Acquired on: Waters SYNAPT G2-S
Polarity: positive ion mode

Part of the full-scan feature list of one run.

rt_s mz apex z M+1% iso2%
6 127.977 2.4e2 - - -
7 214.912 3.3e2 - - -
8 411.013 3.6e2 2 38 -
8 133.927 2.1e2 - - -
9 139.985 2.4e2 - - -
9 194.114 2.1e2 - - -
10 125.985 3.5e2 - - -
11 72.936 2.7e2 - - -
11 235.167 2.7e2 - - -
12 279.087 3.8e2 - - -
12 193.925 2.2e2 - - -
12 279.090 3.3e2 - - -
13 133.925 3.4e2 - - -
13 115.955 2.7e2 - - -
13 72.937 2.2e2 - - -
13 142.965 2.3e2 - - -
14 246.856 2.4e2 - - -
16 72.936 2.7e2 - - -
16 230.886 4.4e2 - - -
17 98.961 2.4e2 - - -
17 139.986 2.4e2 - - -
17 136.931 2.8e2 - - -
17 115.956 3.0e2 - - -
19 279.090 4.2e2 - - -
19 103.955 2.2e2 - - -
19 126.970 2.7e2 - - -
20 125.984 4.0e2 - - -
20 142.965 2.4e2 - - -
21 98.960 3.3e2 - - -
22 411.013 2.2e2 - - -
22 133.926 2.7e2 - - -
22 125.985 3.7e2 - - -
23 214.916 3.1e2 - - -
23 194.116 2.4e2 - - -
23 139.986 2.2e2 - - -
23 122.059 2.3e2 - - -
23 214.912 2.4e2 - - -
24 279.089 3.8e2 - - -
25 126.970 2.8e2 - - -
25 411.013 2.2e2 - - -
26 235.168 2.1e2 - - -
27 171.147 4.1e2 - - -
27 182.960 2.5e2 - - -
29 194.114 2.9e2 - - -
29 72.937 3.3e2 - - -
29 102.012 2.2e2 - - -
29 133.926 3.0e2 - - -
29 98.960 2.8e2 - - -
30 279.092 2.4e2 - - -
30 104.008 3.5e2 - - -
32 182.959 2.3e2 - - -
33 104.008 2.5e2 - - -
33 133.927 3.0e2 - - -
33 72.937 3.4e2 - - -
34 102.013 2.2e2 - - -
35 319.951 2.6e2 - - -
35 133.926 3.3e2 - - -
35 279.093 2.7e2 - - -
36 115.956 2.7e2 - - -
36 171.146 2.6e2 - - -
38 214.915 3.8e2 - - -
38 125.985 4.0e2 - - -
39 279.091 3.3e2 - - -
39 428.029 2.3e2 - - -
39 72.937 2.4e2 - - -
39 115.957 3.0e2 - - -
42 171.148 3.7e2 - - -
43 279.088 3.6e2 - - -
43 214.914 3.3e2 - - -
44 131.949 2.3e2 - - -
46 214.915 3.6e2 - - -
46 133.926 3.6e2 - - -
46 98.961 2.2e2 - - -
47 116.974 2.2e2 - - -
47 104.008 3.3e2 - - -
47 193.927 2.2e2 - - -
48 230.887 3.0e2 - - -
48 137.986 4.0e2 - - -
50 125.985 3.5e2 - - -
50 235.164 2.6e2 - - -
50 279.090 3.2e2 - - -
50 214.916 3.8e2 - - -
51 125.985 4.4e2 - - -
51 115.956 2.2e2 - - -
52 171.147 3.0e2 - - -
53 214.913 2.4e2 - - -
53 230.888 3.8e2 - - -
55 133.926 2.5e2 - - -
55 137.986 3.7e2 - - -
55 72.937 2.3e2 - - -
56 104.008 3.0e2 - - -
57 279.088 4.0e2 - - -
57 126.970 2.5e2 - - -
57 142.966 2.6e2 - - -
58 98.961 2.8e2 - - -
59 194.115 2.5e2 - - -
60 126.970 2.3e2 - - -
60 279.090 3.2e2 - - -
64 279.090 4.3e2 - - -
65 171.147 2.8e2 - - -
66 133.928 2.2e2 - - -
66 131.928 2.6e2 - - -
66 96.961 2.2e2 - - -
68 125.985 3.3e2 - - -
68 141.957 2.7e2 - - -
68 97.968 3.1e2 - - -
68 428.030 2.7e2 - - -
68 98.961 2.6e2 - - -
68 180.101 2.8e2 - - -
69 279.092 2.2e2 - - -
70 138.092 2.5e2 - - -
70 166.121 4.4e2 - - -
70 279.088 3.6e2 - - -
70 170.115 2.3e2 - - -
70 104.106 4.4e2 - - -
72 131.928 4.3e2 - - -
73 230.886 3.0e2 - - -
73 137.986 4.1e2 - - -
74 143.995 3.0e2 - - -
74 251.173 2.3e2 - - -
74 144.982 2.5e2 - - -
75 159.967 3.8e2 - - -
75 97.991 2.6e2 - - -
75 115.977 2.1e2 - - -
75 194.114 2.6e2 - - -
75 171.147 2.3e2 - - -
75 98.961 2.4e2 - - -
76 143.997 2.6e2 - - -
76 230.887 3.2e2 - - -
76 173.077 4.2e2 - - -
76 125.985 3.1e2 - - -
77 217.103 4.0e2 - - -
78 214.915 3.5e2 - - -
79 145.006 2.5e2 - - -
79 133.085 2.3e2 - - -
79 353.084 2.1e2 - - -
79 171.148 3.3e2 - - -
79 133.926 3.2e2 - - -
79 145.965 2.3e2 - - -
79 239.020 2.3e2 - - -
79 104.008 2.2e2 - - -
79 146.018 3.6e2 - - -
79 133.928 2.7e2 - - -
79 167.104 2.6e2 - - -
79 168.966 2.4e2 - - -
79 111.984 2.9e2 - - -
79 182.960 2.2e2 - - -
81 98.960 2.9e2 - - -
81 207.994 2.9e2 - - -
81 140.001 2.7e2 - - -
81 115.956 2.6e2 - - -
81 156.979 2.4e2 - - -
82 411.013 3.2e2 - - -
82 111.982 3.1e2 - - -
82 157.975 2.7e2 - - -
82 88.021 2.7e2 - - -
82 139.987 2.2e2 - - -
82 228.931 2.7e2 - - -
82 114.090 2.6e2 - - -
82 168.967 2.4e2 - - -
82 153.998 4.0e2 - - -
82 145.964 3.0e2 - - -
82 237.020 2.8e2 - - -
82 72.936 2.7e2 - - -
84 173.960 2.7e2 - - -
84 137.988 4.0e2 - - -
84 103.955 2.3e2 - - -
85 279.089 3.4e2 - - -
86 104.008 3.3e2 - - -
86 411.014 3.3e2 - - -
86 98.975 2.7e2 - - -
86 437.471 2.1e2 - - -
87 171.147 3.6e2 - - -
87 411.020 2.2e2 - - -
87 133.926 2.9e2 - - -
88 115.957 2.8e2 - - -
89 72.937 3.0e2 - - -
89 139.987 2.4e2 - - -
89 125.986 3.0e2 - - -
89 411.013 2.8e2 - - -
89 72.937 2.2e2 - - -
90 235.166 2.2e2 - - -
92 279.089 3.4e2 - - -
92 194.115 2.3e2 - - -
93 225.107 2.4e2 - - -
95 139.987 2.7e2 - - -
95 214.913 2.2e2 - - -
95 182.959 2.4e2 - - -
96 214.916 3.4e2 - - -
97 104.008 2.8e2 - - -
97 194.116 2.5e2 - - -
97 142.965 2.3e2 - - -
97 72.937 2.4e2 - - -
98 411.018 2.1e2 - - -
99 235.168 2.2e2 - - -
100 246.860 2.4e2 - - -
101 183.098 2.7e2 - - -
102 127.977 2.4e2 - - -
102 214.916 4.4e2 - - -
102 171.147 2.7e2 - - -
